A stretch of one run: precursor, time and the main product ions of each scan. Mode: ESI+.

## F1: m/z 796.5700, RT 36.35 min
peak	mz	Relative intensity %
1	184.012	100
2	184.991	24
3	655.591	14
4	778.528	10
5	459.249	8
6	186.069	7
7	436.283	7
8	523.503	5
9	611.581	4
10	737.561	4
11	779.570	4
12	392.390	3
13	405.275	3
14	551.496	3
15	509.495	2

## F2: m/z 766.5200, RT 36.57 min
peak	mz	Relative intensity %
1	625.535	100
2	624.586	13
3	707.495	11
4	184.022	9
5	623.554	9
6	626.232	4
7	583.520	3

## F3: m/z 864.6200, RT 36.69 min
peak	mz	Relative intensity %
1	846.635	100
2	522.522	19
3	521.526	14
4	540.539	12
5	520.596	10
6	679.566	9
7	847.404	5
8	539.545	4
9	702.608	3
10	728.585	2
11	538.525	2

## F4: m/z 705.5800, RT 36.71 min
peak	mz	Relative intensity %
1	184.072	100
2	185.075	26
3	186.076	11

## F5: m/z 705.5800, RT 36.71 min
peak	mz	Relative intensity %
1	184.055	100
2	185.033	32
3	687.619	18
4	186.056	14

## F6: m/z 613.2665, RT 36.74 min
peak	mz	Relative intensity %
1	501.309	100
2	445.246	30
3	557.370	14
4	95.085	6
5	340.002	5
6	109.100	4
7	97.101	3
8	137.131	3
9	123.114	3
10	338.142	3
11	445.040	2
12	527.812	2
13	407.871	2
14	447.076	2
15	92.931	2
16	452.076	2

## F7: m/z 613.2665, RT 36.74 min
peak	mz	Relative intensity %
1	557.389	100
2	596.174	59
3	239.170	23
4	339.935	9
5	501.359	8
6	327.325	4

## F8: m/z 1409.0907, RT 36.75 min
peak	mz	Relative intensity %
1	889.620	100
2	706.560	77
3	703.599	57
4	704.590	14
5	705.591	13
6	888.688	11
7	720.653	8
8	887.680	7
9	886.781	4
10	717.617	3
11	890.339	2
12	1350.071	2

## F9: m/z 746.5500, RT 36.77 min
peak	mz	Relative intensity %
1	184.002	100
2	362.207	58
3	185.016	23
4	385.270	21
5	388.241	20
6	728.505	16
7	605.569	11
8	186.025	9
9	359.297	4
10	386.236	3
11	390.312	2
12	729.493	2

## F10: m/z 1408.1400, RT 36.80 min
peak	mz	Relative intensity %
1	704.577	100
2	887.664	85
3	705.599	68
4	703.558	59
5	888.666	58
6	886.661	33
7	718.613	9
8	719.730	5
9	807.808	2
10	685.660	2
11	717.651	2

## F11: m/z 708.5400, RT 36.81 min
peak	mz	Relative intensity %
1	184.072	100
2	185.076	25
3	186.076	12
4	124.999	5

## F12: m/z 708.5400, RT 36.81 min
peak	mz	Relative intensity %
1	184.021	100
2	185.020	30
3	186.010	13

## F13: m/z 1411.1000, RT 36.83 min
peak	mz	Relative intensity %
1	890.627	100
2	891.652	70
3	707.570	70
4	704.604	58
5	706.562	45
6	889.586	39
7	708.557	38
8	705.597	32
9	703.614	32
10	721.616	9
11	720.593	6
12	722.609	5
13	718.685	5
14	719.659	2
15	1352.143	2
16	831.589	2

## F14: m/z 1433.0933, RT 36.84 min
peak	mz	Relative intensity %
1	913.641	100
2	730.576	76
3	703.603	61
4	744.604	8
5	717.596	3
6	685.592	3

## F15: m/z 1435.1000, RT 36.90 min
peak	mz	Relative intensity %
1	915.672	100
2	732.596	74
3	703.618	58
4	914.717	12
5	731.635	11
6	704.649	8
7	746.594	7
8	730.590	6
9	913.686	5
10	705.615	3
11	717.562	3

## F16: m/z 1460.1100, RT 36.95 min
peak	mz	Relative intensity %
1	940.663	100
2	939.654	68
3	757.668	61
4	756.592	61
5	703.597	44
6	704.612	41
7	770.601	8
8	771.594	7
9	754.633	4
10	1401.118	3
11	717.659	2
12	706.620	2
13	755.952	2

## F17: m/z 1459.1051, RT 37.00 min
peak	mz	Relative intensity %
1	939.643	100
2	756.575	78
3	703.587	53
4	770.611	8
5	717.705	2

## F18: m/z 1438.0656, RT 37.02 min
peak	mz	Relative intensity %
1	732.606	100
2	706.593	88
3	720.598	16
4	746.589	12
5	917.716	9
6	733.639	7
7	705.784	6
8	915.656	6
9	734.583	6
10	916.731	6
11	1379.138	6
12	704.645	5
13	889.718	5
14	918.768	5
15	735.643	4
16	707.579	3
17	731.726	3
18	703.632	2

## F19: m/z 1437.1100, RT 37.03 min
peak	mz	Relative intensity %
1	916.677	100
2	917.650	81
3	733.661	78
4	704.623	55
5	734.589	50
6	732.580	43
7	703.617	42
8	915.626	42
9	705.617	35
10	706.557	19
11	730.562	17
12	731.583	16
13	707.672	15
14	747.737	11
15	1378.203	7
16	748.701	5
17	746.632	5
18	718.737	4

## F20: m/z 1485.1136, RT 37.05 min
peak	mz	Relative intensity %
1	965.661	100
2	782.613	86
3	703.610	58
4	964.791	10
5	781.581	10
6	796.616	9
7	704.582	5
8	963.758	4
9	717.703	4
10	780.569	4
11	705.637	3
12	1426.112	3
13	778.788	3
14	779.689	2

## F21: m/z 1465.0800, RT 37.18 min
peak	mz	Relative intensity %
1	732.623	100
2	733.606	96
3	747.612	15
4	746.631	13
5	916.638	6
6	1406.080	5
7	758.599	5
8	915.696	5
9	759.723	5
10	706.650	3
11	707.590	3

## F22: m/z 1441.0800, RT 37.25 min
peak	mz	Relative intensity %
1	734.594	100
2	707.573	89
3	708.577	86
4	733.583	79
5	735.664	49
6	706.570	38
7	732.591	37
8	709.570	36
9	748.655	14
10	1382.136	14
11	747.626	12
12	722.719	12
13	721.654	11
14	723.698	6
15	917.707	5
16	746.635	5
17	891.721	5
18	918.757	4

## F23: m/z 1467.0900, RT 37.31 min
peak	mz	Relative intensity %
1	734.587	100
2	733.581	95
3	735.580	37
4	732.590	35
5	764.592	27
6	947.644	25
7	703.595	14
8	748.697	12
9	747.723	10
10	761.622	7
11	1408.174	6
12	760.756	6
13	917.728	5
14	746.722	5
15	707.661	5
16	706.675	5
17	749.635	5
18	778.653	3

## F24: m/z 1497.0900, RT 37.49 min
peak	mz	Relative intensity %
1	765.572	100
2	764.582	93
3	732.580	83
4	733.592	78
5	779.636	15
6	746.591	13
7	747.550	13
8	791.592	11
9	1438.112	10
10	778.605	9
11	790.526	9
12	915.655	7
13	916.600	6
14	706.635	5
15	977.705	5
16	948.654	5
17	707.663	4
18	794.720	4

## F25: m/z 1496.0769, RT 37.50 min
peak	mz	Relative intensity %
1	764.577	100
2	732.584	83
3	746.581	13
4	778.603	12
5	790.604	10
6	915.643	6
7	1437.022	6
8	706.531	6
9	947.664	5
10	765.461	3

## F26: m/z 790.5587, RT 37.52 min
peak	mz	Relative intensity %
1	605.587	100
2	184.022	23
3	649.531	12
4	606.281	4

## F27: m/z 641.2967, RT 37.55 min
peak	mz	Relative intensity %
1	624.214	100
2	267.239	60
3	584.362	28
4	339.992	19
5	585.350	13
6	583.486	4
7	249.306	3
8	528.259	2
9	622.645	2
10	476.351	2

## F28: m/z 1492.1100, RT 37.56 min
peak	mz	Relative intensity %
1	759.578	100
2	733.554	85
3	760.586	80
4	732.585	64
5	758.554	49
6	734.552	47
7	773.595	14
8	747.578	13
9	774.574	12
10	1433.105	11
11	746.592	7
12	772.688	7
13	748.588	6
14	943.673	5
15	917.648	5
16	916.687	5
17	942.692	4
18	915.670	3

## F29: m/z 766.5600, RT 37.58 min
peak	mz	Relative intensity %
1	184.003	100
2	625.533	42
3	184.998	17
4	186.008	5
5	525.330	5
6	624.525	4
7	707.484	4
8	526.302	3
9	749.515	3
10	623.510	3
11	524.305	2

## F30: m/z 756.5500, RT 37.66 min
peak	mz	Relative intensity %
1	184.016	100
2	697.509	75
3	696.523	61
4	572.494	9
5	573.499	9
6	695.527	5
7	184.830	2
8	571.555	2

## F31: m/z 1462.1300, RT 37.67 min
peak	mz	Relative intensity %
1	942.660	100
2	759.595	80
3	941.664	79
4	758.588	71
5	703.599	57
6	704.610	52
7	730.574	39
8	732.562	37
9	756.576	14
10	706.523	12
11	773.620	9
12	915.735	8
13	746.614	8
14	772.693	7
15	1403.200	6
16	729.601	6
17	733.621	5
18	744.568	5

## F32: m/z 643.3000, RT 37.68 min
peak	mz	Relative intensity %
1	626.212	100
2	267.211	35
3	269.202	13
4	268.182	12
5	341.982	11
6	339.951	5
7	340.993	4
8	586.420	2

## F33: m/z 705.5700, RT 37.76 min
peak	mz	Relative intensity %
1	184.015	100
2	185.003	32
3	687.685	19
4	186.014	14

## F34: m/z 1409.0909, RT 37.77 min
peak	mz	Relative intensity %
1	890.630	100
2	889.631	86
3	707.550	68
4	706.560	67
5	704.583	59
6	703.594	51
7	678.558	25
8	732.582	21
9	720.560	9
10	721.597	8
11	1351.086	5
12	718.693	5
13	746.602	4
14	692.623	4
15	717.691	4
16	705.524	3
17	915.718	3
18	685.607	2

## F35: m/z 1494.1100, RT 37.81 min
peak	mz	Relative intensity %
1	760.638	100
2	734.605	95
3	761.625	88
4	733.605	73
5	759.619	67
6	735.618	60
7	762.618	37
8	732.583	33
9	758.623	19
10	736.587	18
11	774.652	17
12	748.605	14
13	1435.115	14
14	775.637	13
15	747.682	12
16	974.779	9
17	791.656	8
18	773.604	8

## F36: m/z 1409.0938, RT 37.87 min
peak	mz	Relative intensity %
1	889.615	100
2	706.576	74
3	703.600	61
4	720.649	10
5	717.626	3
6	886.718	3
7	732.672	3
8	685.677	2
9	704.753	2
10	676.542	2
11	677.626	2
12	705.657	2
13	890.615	2

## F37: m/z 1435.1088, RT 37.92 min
peak	mz	Relative intensity %
1	915.646	100
2	732.588	76
3	703.614	57
4	746.647	7
5	717.650	3
6	886.715	2
7	685.624	2

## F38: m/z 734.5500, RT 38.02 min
peak	mz	Relative intensity %
1	184.027	100
2	185.010	33
3	186.013	13

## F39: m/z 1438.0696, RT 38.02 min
peak	mz	Relative intensity %
1	732.605	100
2	706.549	87
3	746.595	13
4	720.600	12
5	915.624	6
6	1379.181	5
7	733.556	5
8	889.619	4
9	917.750	4
10	707.351	3
11	734.683	2

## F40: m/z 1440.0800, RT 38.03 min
peak	mz	Relative intensity %
1	733.612	100
2	707.604	80
3	734.612	58
4	706.590	50
5	732.606	48
6	708.590	43
7	747.603	12
8	721.602	10
9	748.626	9
10	722.668	8
11	1381.139	7
12	720.651	7
13	746.608	7
14	916.759	6
15	890.780	4
16	917.760	4
17	891.727	3
18	889.760	3

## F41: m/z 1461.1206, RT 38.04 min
peak	mz	Relative intensity %
1	941.673	100
2	758.587	79
3	703.615	55
4	915.746	12
5	732.601	11
6	729.685	8
7	772.596	7
8	717.721	4
9	942.645	3

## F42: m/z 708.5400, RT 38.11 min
peak	mz	Relative intensity %
1	184.072	100
2	185.076	26
3	186.076	12

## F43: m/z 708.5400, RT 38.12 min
peak	mz	Relative intensity %
1	184.022	100
2	185.005	32
3	186.017	13

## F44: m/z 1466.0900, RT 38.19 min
peak	mz	Relative intensity %
1	733.580	100
2	732.594	59
3	734.598	57
4	747.611	15
5	746.611	10
6	759.670	8
7	748.597	8
8	1407.144	6
9	916.719	5
10	917.652	5
11	707.614	5
12	706.539	4
13	758.652	4
14	760.612	4
15	708.669	3

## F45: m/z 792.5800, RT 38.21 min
peak	mz	Relative intensity %
1	184.027	100
2	651.567	19
3	607.581	18
4	185.006	5
5	606.604	3
6	650.590	3
7	605.562	2

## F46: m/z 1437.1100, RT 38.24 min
peak	mz	Relative intensity %
1	917.679	100
2	704.697	84
3	916.747	75
4	733.619	71
5	732.569	71
6	705.666	62
7	734.575	58
8	915.773	43
9	703.652	36
10	746.648	15
11	747.618	15
12	758.625	10
13	730.767	9
14	679.631	8
15	772.742	8
16	678.446	7
17	759.799	6
18	748.587	6

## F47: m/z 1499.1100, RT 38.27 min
peak	mz	Relative intensity %
1	767.622	100
2	766.620	93
3	733.604	51
4	732.591	49
5	781.604	9
6	746.565	9
7	1440.206	9
8	747.709	8
9	780.697	7
10	916.705	6
11	765.838	6
12	915.642	6
13	734.580	4
14	717.701	4
15	716.677	4
16	950.740	4
17	759.591	4
18	793.638	4

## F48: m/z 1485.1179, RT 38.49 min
peak	mz	Relative intensity %
1	965.665	100
2	782.616	87
3	703.622	57
4	796.653	9
5	752.645	5
6	753.613	4
7	702.610	4
8	732.592	4
9	783.692	4
10	717.672	4
11	733.590	3
12	885.723	3
13	966.766	3
14	1426.080	2

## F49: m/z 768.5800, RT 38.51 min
peak	mz	Relative intensity %
1	184.022	100
2	185.025	27
3	627.575	15
4	186.017	9
5	709.530	3
6	625.588	2

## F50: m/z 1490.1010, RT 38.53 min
peak	mz	Relative intensity %
1	758.605	100
2	732.587	88
3	772.620	14
4	746.595	12
5	915.660	6
6	1431.226	5
7	941.653	5
8	733.277	3
9	759.514	2
10	783.645	2

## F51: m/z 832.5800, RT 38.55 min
peak	mz	Relative intensity %
1	184.018	100
2	772.533	54
3	773.534	26
4	648.545	8
5	647.613	6
6	771.552	5
7	649.544	4
8	522.447	2
9	633.678	2

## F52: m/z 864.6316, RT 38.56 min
peak	mz	Relative intensity %
1	522.520	100
2	184.072	59
3	284.292	20
4	256.261	9
5	302.301	7
6	266.283	7
7	540.519	4
8	761.892	3
9	485.975	3
10	285.342	3
11	529.548	3
12	605.318	3
13	111.013	3
14	189.987	3
15	687.121	3
16	214.823	2
17	160.035	2
18	370.815	2

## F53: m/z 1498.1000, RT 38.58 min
peak	mz	Relative intensity %
1	766.609	100
2	732.580	52
3	780.619	10
4	746.589	9
5	915.692	6
6	1439.177	5
7	765.847	5
8	792.729	4
9	733.623	3
10	706.642	3
11	949.762	2
12	782.591	2

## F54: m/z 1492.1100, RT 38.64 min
peak	mz	Relative intensity %
1	759.606	100
2	733.589	89
3	760.588	68
4	758.599	58
5	734.591	56
6	732.560	54
7	773.620	15
8	747.625	11
9	1433.177	9
10	774.631	9
11	748.728	8
12	772.674	8
13	942.724	7
14	746.679	7
15	943.743	5
16	916.658	4
17	917.621	3
18	915.685	3

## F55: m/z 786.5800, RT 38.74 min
peak	mz	Relative intensity %
1	184.072	100
2	185.076	21
3	186.076	10
4	645.481	2

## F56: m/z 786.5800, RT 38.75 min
peak	mz	Relative intensity %
1	184.003	100
2	184.982	24
3	743.449	12
4	645.499	11
5	185.973	10
6	727.476	3

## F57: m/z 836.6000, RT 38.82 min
peak	mz	Relative intensity %
1	184.011	100
2	184.991	21
3	651.571	10
4	185.983	4

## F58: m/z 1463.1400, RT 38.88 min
peak	mz	Relative intensity %
1	758.603	100
2	941.682	98
3	705.623	58
4	772.657	8
5	942.721	6
6	719.688	5
7	759.594	5
8	704.610	5
9	888.770	2
10	943.701	2

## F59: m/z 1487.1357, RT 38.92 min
peak	mz	Relative intensity %
1	782.617	100
2	965.670	95
3	705.630	61
4	796.625	11
5	967.683	8
6	784.607	7
7	703.585	5
8	966.730	5
9	783.605	4
10	704.754	4
11	719.682	3
12	781.979	3
13	1428.198	3
14	758.584	3
15	729.703	2
16	888.703	2

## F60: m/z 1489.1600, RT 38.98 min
peak	mz	Relative intensity %
1	967.715	100
2	784.692	95
3	705.669	43
4	783.659	23
5	782.653	21
6	706.665	16
7	798.769	15
8	966.708	14
9	965.596	9
10	707.788	7
11	758.634	5
12	785.627	4
13	730.695	4
14	888.492	4
15	704.690	4
16	1430.244	3
17	719.984	3
18	744.543	3

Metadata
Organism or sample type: Homo sapiens
Instrument: LTQ Orbitrap Velos
Preparation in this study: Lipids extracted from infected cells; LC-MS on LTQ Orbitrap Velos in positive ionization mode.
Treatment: icSARS-CoV delta ORF6 mutant infection
Material: cells
Dose: MOI 5
Strain: 2B4
Method: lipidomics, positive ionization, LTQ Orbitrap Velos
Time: 60 h post-infection
Study: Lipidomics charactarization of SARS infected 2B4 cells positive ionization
